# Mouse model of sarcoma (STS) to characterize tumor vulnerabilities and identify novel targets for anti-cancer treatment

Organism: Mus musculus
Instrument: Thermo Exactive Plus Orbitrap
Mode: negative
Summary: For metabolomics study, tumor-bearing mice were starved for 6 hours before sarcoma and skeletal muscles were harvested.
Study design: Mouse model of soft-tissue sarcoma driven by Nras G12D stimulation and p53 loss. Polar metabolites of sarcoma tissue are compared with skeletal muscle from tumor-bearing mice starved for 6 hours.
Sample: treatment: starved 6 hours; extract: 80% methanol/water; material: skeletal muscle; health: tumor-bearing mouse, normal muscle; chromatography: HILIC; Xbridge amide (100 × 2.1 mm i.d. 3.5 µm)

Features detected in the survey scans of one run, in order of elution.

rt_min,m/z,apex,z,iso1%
4.49,115.076,7.1e4,-,-
4.49,305.099,3.9e4,1,15
4.49,72.009,1.9e4,-,-
4.49,163.113,1.7e4,-,-
4.49,315.081,1.2e4,-,-
4.49,214.995,1.1e4,-,-
4.52,172.142,6.1e4,-,-
4.52,157.044,4.2e4,-,-
4.52,185.155,3.7e4,-,-
4.52,794.413,3.5e4,-,-
4.52,203.104,2.0e4,-,-
4.52,205.160,1.5e4,-,-
4.52,115.028,1.3e4,-,-
4.52,269.050,1.1e4,-,-
4.54,245.043,2.4e5,1,7
4.54,296.100,3.8e4,1,14
4.54,157.015,8.8e3,-,-
4.56,242.985,8.1e3,-,-
4.59,93.400,1.5e4,-,-
4.59,141.980,1.4e4,-,-
4.59,795.416,1.4e4,-,-
4.61,115.076,9.0e4,1,7
4.61,257.078,2.4e4,-,-
4.63,158.119,1.5e5,1,9
4.63,891.600,4.1e4,-,-
4.63,240.099,2.8e4,1,13
4.73,158.119,1.3e5,-,-
4.73,201.125,1.9e4,-,-
4.73,360.312,1.8e4,-,-
4.73,346.297,8.4e3,-,-
4.75,129.019,1.3e5,-,-
4.75,155.002,8.8e4,-,-
4.75,890.596,7.7e4,-,-
4.75,788.528,7.6e4,1,56
4.75,711.321,5.4e4,-,-
4.75,739.352,3.2e4,1,28
4.75,93.512,1.8e4,-,-
4.75,767.385,1.7e4,-,-
4.75,843.562,1.6e4,1,49
4.75,109.052,1.5e4,-,-
4.75,764.551,1.4e4,1,39
4.75,191.079,1.2e4,-,-
4.75,126.031,9.5e3,-,-
4.75,213.015,9.4e3,-,-
4.82,110.036,4.4e4,-,-
4.85,710.318,1.6e5,-,-
4.85,738.349,9.2e4,-,-
4.85,822.444,2.0e4,-,-
4.85,135.066,1.8e4,-,-
4.85,359.146,1.6e4,-,-
4.85,98.036,1.2e4,-,-
4.85,712.322,1.2e4,-,-
4.87,766.382,4.6e4,-,-
4.87,848.587,3.4e4,1,53
4.87,93.512,2.2e4,-,-
4.87,90.734,1.3e4,-,-
4.87,850.477,1.1e4,-,-
4.87,93.399,1.0e4,-,-
4.89,299.125,1.0e4,-,-
4.94,340.250,8.7e3,-,-
4.94,840.665,7.9e3,-,-
5.01,746.516,1.9e5,1,47
5.01,790.566,1.7e5,1,46
5.01,93.401,5.4e4,-,-
5.01,738.511,3.8e4,-,-
5.01,367.359,2.2e4,-,-
5.01,96.291,8.5e3,-,-
5.04,866.596,2.8e5,1,53
5.04,286.105,6.4e4,1,12
5.04,121.051,4.2e4,-,-
5.04,90.845,1.4e4,-,-
5.11,739.514,1.8e4,-,-
5.11,766.538,1.5e4,-,-
5.11,196.025,9.6e3,-,-
5.13,157.123,1.2e5,-,-
5.13,90.734,5.0e4,-,-
5.13,181.072,3.5e4,-,-
5.13,238.087,2.6e4,1,17
5.13,792.573,2.1e4,1,21
5.18,502.420,1.1e4,-,-
5.23,160.062,1.7e4,-,-
5.25,129.019,7.5e4,-,-
5.27,157.123,1.3e5,-,-
5.30,114.936,6.1e4,-,-
5.30,772.534,5.8e4,1,48
5.30,764.525,3.3e4,1,50
5.30,239.077,8.0e3,-,-
5.32,253.093,1.1e5,1,10
5.32,155.002,7.4e4,-,-
5.32,193.072,6.2e4,1,9
5.32,268.071,4.6e4,-,-
5.32,501.416,3.3e4,-,-
5.32,90.732,1.3e4,-,-
5.32,92.025,1.3e4,-,-
5.32,289.055,1.0e4,-,-
5.34,90.734,5.5e4,-,-
5.34,136.035,1.7e4,-,-
5.41,267.068,7.5e4,-,-
5.41,267.086,1.4e4,-,-
5.44,135.031,2.9e5,-,-
